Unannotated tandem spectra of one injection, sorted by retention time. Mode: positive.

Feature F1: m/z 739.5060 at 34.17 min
521.3353 100
219.1525 26
303.1328 14
721.5997 5

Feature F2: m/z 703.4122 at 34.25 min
184.0749 100
191.1445 31
311.2969 21
133.0875 5

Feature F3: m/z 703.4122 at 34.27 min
686.4558 100
630.3641 34
184.0643 18
695.0469 17
685.5496 16
311.3549 14
647.4596 12
574.2167 11
191.0953 9
544.4031 7

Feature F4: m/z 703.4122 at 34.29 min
686.4020 100
630.4357 37
184.0337 23
695.0341 20
685.5649 19
311.2791 12
647.4767 11
544.2501 8
191.1383 7
574.2685 6

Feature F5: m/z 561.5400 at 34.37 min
544.5740 100
280.2878 73
457.3968 50
543.4511 37
526.6166 22
501.4078 13
263.2772 13
527.5215 11
505.2585 10
516.6261 8

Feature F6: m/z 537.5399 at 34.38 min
282.2813 100
256.2657 36
299.0638 27
300.0639 23
254.2499 14
310.3120 14
149.0458 14
299.3075 12
281.2967 11
281.0537 11

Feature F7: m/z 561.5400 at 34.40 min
457.3833 100
544.5869 99
280.2921 86
282.3276 58
543.4742 36
458.4512 30
526.4359 29
532.3290 17
531.3077 16
263.2785 11

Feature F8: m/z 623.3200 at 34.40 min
623.3221 100
434.1606 19
435.1630 10
433.1576 10
147.1178 3
244.9989 3
378.0968 2
377.0951 2
148.1210 2
296.1154 1

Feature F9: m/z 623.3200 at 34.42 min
567.3095 100
434.1833 48
511.2171 35
566.3210 31
417.1739 31
433.1371 31
510.2241 24
435.1790 16
336.1575 10
272.2643 9

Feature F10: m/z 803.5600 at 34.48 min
219.1214 100
786.6089 81
220.1606 75
785.6808 30
221.2294 18
522.2106 17
730.5298 14
661.3909 13
729.7786 10
718.4708 8

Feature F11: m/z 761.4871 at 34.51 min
761.4880 100
325.1509 87
543.3194 84
184.0749 31
192.0395 11
219.1760 10
174.1503 7
410.2081 5
185.0782 4

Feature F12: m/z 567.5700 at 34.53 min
457.1545 100
250.9854 13
509.2878 6

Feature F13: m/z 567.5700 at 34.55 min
457.1362 100
284.2339 83
283.2322 64
285.2299 60
549.4625 39
511.2091 39
509.3642 27
282.2444 24
250.9567 22
458.2410 16

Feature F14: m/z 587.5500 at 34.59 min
569.5031 100
570.4219 72
370.1648 52
446.5439 42
527.3196 29
531.4485 26
571.9424 26
500.5026 23
445.4306 22
435.2411 22

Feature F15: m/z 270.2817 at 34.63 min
158.0950 100
252.2909 11
216.2216 9
253.1826 8
238.2171 5

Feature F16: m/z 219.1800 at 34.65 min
135.1489 100
149.1296 81
121.0925 80
163.1816 64
177.1892 32
141.0408 24
201.1813 11
203.0886 5
119.0888 5
191.1906 4

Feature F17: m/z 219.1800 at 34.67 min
149.1342 100
121.0694 76
107.0634 75
135.1154 66
163.1390 48
141.1133 14
191.0718 10
201.1830 7
121.8429 6
145.1584 5

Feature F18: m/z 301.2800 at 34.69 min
283.2569 100
240.2785 63
284.1373 24
229.1826 22
245.2324 13
265.2178 11
231.2692 10
205.1296 10
285.1003 9
147.1699 9

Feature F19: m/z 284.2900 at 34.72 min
267.2509 100
266.2666 96
249.2509 58
248.2620 55
247.2212 9
157.1928 5
227.2340 4
185.2120 4

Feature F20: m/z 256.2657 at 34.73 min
102.1225 100
238.2041 89
158.1707 45
214.2162 31
164.1745 30
221.1336 28
211.2458 25
86.0492 25
239.2929 22
111.0520 21

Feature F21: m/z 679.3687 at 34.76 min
398.2270 100
662.3877 56
621.6019 37
661.4995 34
619.5635 32
177.0896 30
511.2350 25
591.5555 24
538.8855 24
623.1617 23

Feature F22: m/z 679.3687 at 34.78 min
398.1778 100
662.5265 49
661.4750 30
623.3515 17
621.3856 16
627.5856 11
648.2102 11
393.2314 10
591.4796 9
572.0239 9

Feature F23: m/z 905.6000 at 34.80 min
623.5161 100
842.9758 52
624.6279 43
887.8979 41
625.7561 37
749.9667 32
606.8268 31
888.9197 30
835.4720 29
364.6857 29

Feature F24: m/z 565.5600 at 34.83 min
283.2834 100
282.2845 77
284.2728 71
509.2094 18
266.3236 4

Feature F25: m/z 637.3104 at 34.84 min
581.2476 100
525.1841 37
393.0895 19
637.3089 13
337.0260 8
469.1213 4

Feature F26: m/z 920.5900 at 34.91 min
903.5692 100
639.3209 35
638.3739 31
637.3632 21
859.7349 4

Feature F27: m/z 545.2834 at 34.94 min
435.2563 100
489.3337 30
527.2784 19
325.3323 8
528.4844 7
473.3240 5
487.3506 5
381.3095 5

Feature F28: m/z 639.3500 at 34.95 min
583.2529 100
527.1901 25
582.2492 21
526.1871 13
394.0928 7
395.0939 5
393.0891 5
433.1568 4

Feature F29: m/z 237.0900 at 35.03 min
116.9690 100
195.0378 77
134.9797 13

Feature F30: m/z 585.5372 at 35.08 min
567.4426 100
568.4845 83
304.3636 77
529.3032 75
527.9648 53
576.9201 43
340.0986 35
459.4487 30
312.3354 29
289.8780 27

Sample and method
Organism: Mus musculus
Instrument: LTQ Orbitrap Velos
Preparation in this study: Lipid extraction from about 2x10^5 dendritic cells; LC-MS in positive ion mode on an LTQ Orbitrap Velos.
Time: 4 h
Material: dendritic cells
Treatment: mock inoculum
Method: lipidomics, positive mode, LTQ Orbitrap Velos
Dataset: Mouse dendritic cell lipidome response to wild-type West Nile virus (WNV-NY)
